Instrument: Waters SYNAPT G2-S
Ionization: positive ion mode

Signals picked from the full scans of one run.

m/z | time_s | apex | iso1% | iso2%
175.112 | 156 | 8.0e2 | - | -
445.113 | 156 | 7.1e2 | - | -
433.110 | 160 | 2.0e3 | - | -
371.131 | 160 | 1.4e3 | - | -
453.174 | 160 | 1.3e3 | - | -
237.111 | 160 | 1.2e3 | - | -
257.079 | 160 | 1.1e3 | - | -
145.066 | 160 | 1.0e3 | - | -
195.101 | 160 | 1.0e3 | - | -
451.157 | 160 | 9.6e2 | - | -
261.112 | 160 | 6.6e2 | - | -
201.956 | 164 | 2.2e3 | - | -
133.102 | 164 | 1.3e3 | - | -
175.075 | 164 | 1.3e3 | - | -
467.116 | 164 | 8.3e2 | - | -
217.123 | 168 | 9.3e2 | - | -
417.115 | 168 | 8.4e2 | - | -
252.125 | 173 | 1.4e3 | - | -
279.092 | 173 | 1.3e3 | - | -
201.124 | 173 | 1.1e3 | - | -
178.087 | 173 | 1.0e3 | - | -
186.113 | 176 | 9.7e2 | - | -
471.177 | 176 | 5.7e2 | - | -
425.141 | 180 | 1.9e3 | - | -
161.097 | 180 | 1.7e3 | - | -
123.045 | 180 | 7.4e2 | - | -
287.088 | 180 | 6.8e2 | - | -
480.186 | 185 | 2.0e3 | - | -
423.163 | 185 | 2.0e3 | - | -
467.150 | 185 | 1.2e3 | - | -
348.146 | 185 | 1.0e3 | - | -
245.080 | 185 | 1.0e3 | - | -
339.141 | 185 | 1.0e3 | - | -
411.164 | 185 | 9.9e2 | - | -
353.121 | 185 | 9.7e2 | - | -
239.126 | 185 | 9.4e2 | - | -
333.133 | 185 | 8.5e2 | - | -
289.106 | 185 | 7.5e2 | - | -
355.135 | 185 | 7.4e2 | - | -
241.085 | 185 | 6.9e2 | - | -
